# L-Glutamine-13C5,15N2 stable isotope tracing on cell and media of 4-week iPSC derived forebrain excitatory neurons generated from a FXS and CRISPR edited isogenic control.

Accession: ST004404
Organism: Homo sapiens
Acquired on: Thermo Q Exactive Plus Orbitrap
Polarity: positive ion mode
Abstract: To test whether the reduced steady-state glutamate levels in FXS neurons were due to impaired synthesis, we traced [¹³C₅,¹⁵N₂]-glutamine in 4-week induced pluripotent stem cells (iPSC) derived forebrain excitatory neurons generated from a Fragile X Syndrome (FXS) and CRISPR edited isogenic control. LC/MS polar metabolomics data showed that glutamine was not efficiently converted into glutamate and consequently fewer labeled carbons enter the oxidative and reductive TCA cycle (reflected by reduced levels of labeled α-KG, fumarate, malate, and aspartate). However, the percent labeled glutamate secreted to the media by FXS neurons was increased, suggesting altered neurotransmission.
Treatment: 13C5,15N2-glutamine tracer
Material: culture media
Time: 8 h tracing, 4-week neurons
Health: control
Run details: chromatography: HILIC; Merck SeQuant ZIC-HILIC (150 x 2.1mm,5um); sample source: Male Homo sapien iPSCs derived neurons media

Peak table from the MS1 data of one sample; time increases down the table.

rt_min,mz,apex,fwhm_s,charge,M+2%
12.51,382.015,8.6e4,26,-,-
12.51,237.196,6.8e4,72,-,-
12.51,148.061,6.4e4,19,-,-
12.51,166.123,6.0e4,41,-,-
12.51,105.034,5.3e4,23,-,-
12.51,235.180,4.2e4,13,-,-
12.53,366.041,4.9e5,25,-,-
12.53,138.068,1.7e5,4,-,-
12.53,388.022,1.5e5,23,-,-
12.53,258.110,7.5e4,23,-,-
12.53,123.092,6.2e4,36,-,-
12.53,168.102,5.8e4,30,-,-
12.53,230.175,4.5e4,15,-,-
12.53,187.144,4.5e4,28,-,-
12.53,152.130,4.4e4,12,-,-
12.53,115.051,4.3e4,22,-,-
12.56,368.221,6.3e5,16,1,-
12.56,147.119,1.4e5,16,-,-
12.56,147.107,1.3e5,17,-,-
12.56,270.148,6.0e4,20,-,-
12.56,127.062,5.4e4,32,-,-
12.56,340.268,4.3e4,14,-,-
12.58,358.201,7.5e5,12,1,-
12.58,132.102,6.6e5,48,-,-
12.58,148.110,1.6e5,17,-,-
12.58,147.108,9.0e4,7,-,-
12.58,122.097,7.3e4,160,-,-
12.58,281.164,7.2e4,36,-,-
12.58,130.081,6.5e4,6,-,-
12.61,169.095,3.0e5,16,-,-
12.61,320.218,2.7e5,32,-,-
12.61,250.051,2.0e5,26,-,-
12.61,365.105,1.6e5,30,-,-
12.61,209.075,1.3e5,17,-,-
12.61,251.135,9.5e4,23,-,-
12.61,303.214,7.5e4,10,-,-
12.61,289.041,7.4e4,19,-,-
12.61,149.096,5.2e4,28,-,-
12.61,143.118,4.3e4,10,-,-
12.61,300.195,4.0e4,13,-,-
12.61,209.190,3.9e4,10,-,-
12.63,191.077,4.1e5,19,-,-
12.63,271.144,1.1e5,16,-,-
12.63,289.053,9.9e4,17,-,-
12.63,267.059,6.9e4,17,-,-
12.63,159.157,4.3e4,9,-,-
12.66,231.069,1.1e5,20,-,-
12.66,311.036,1.0e5,17,-,-
12.66,260.072,9.8e4,15,-,-
12.66,258.243,4.9e4,17,-,-
12.66,326.280,4.3e4,9,-,-
12.66,387.030,3.6e4,7,-,-
12.66,145.934,3.3e4,16,-,-
12.68,233.124,1.3e5,13,-,-
12.68,210.109,9.2e4,22,-,-
12.68,74.100,8.5e4,28,-,-
12.68,249.067,5.8e4,13,-,-
12.68,158.922,5.6e4,19,-,-
12.68,429.279,5.4e4,35,-,-
12.68,214.640,5.3e4,7,-,-
12.68,84.064,5.1e4,12,-,-
12.68,205.086,4.7e4,26,-,-
12.68,88.079,4.7e4,9,-,-
12.70,119.090,5.9e4,70,-,-
12.73,117.139,5.1e4,23,-,-
12.73,185.165,5.0e4,19,-,-
12.73,123.081,4.7e4,25,-,-
12.75,262.907,1.8e5,26,-,-
12.78,131.118,6.2e5,13,-,-
12.78,216.123,4.7e4,10,-,-
12.78,280.984,4.7e4,15,-,-
12.78,149.082,4.2e4,9,-,-
12.80,241.184,5.6e4,32,-,-
12.80,340.884,4.6e4,15,-,-
12.83,183.975,1.5e5,176,-,-
12.83,714.892,6.9e4,17,-,-
12.83,145.986,3.8e4,7,-,-
12.85,103.076,6.7e4,64,-,-
12.85,132.150,5.6e4,12,-,-
12.85,309.227,5.0e4,13,-,-
12.85,388.181,4.3e4,17,-,-
12.87,779.607,1.2e5,9,-,-
12.87,714.641,1.0e5,20,-,-
12.87,175.102,9.8e4,20,-,-
12.87,107.071,5.3e4,65,-,-
12.87,168.077,5.1e4,39,-,-
12.87,195.138,4.4e4,16,-,-
12.90,128.954,5.3e5,35,-,-
12.90,106.053,5.0e4,15,-,-
12.90,203.184,4.6e4,13,-,-
12.90,206.190,4.4e4,10,-,-
12.90,160.116,4.0e4,13,-,-
12.92,74.061,7.9e5,46,-,-
12.92,198.104,8.6e4,22,-,-
12.92,175.141,4.7e4,23,-,-
12.95,175.126,2.7e5,29,-,-
12.95,317.060,1.3e5,23,-,-
12.95,175.131,1.2e5,19,-,-
12.95,241.065,6.2e4,20,-,-
12.95,175.138,6.1e4,13,-,-
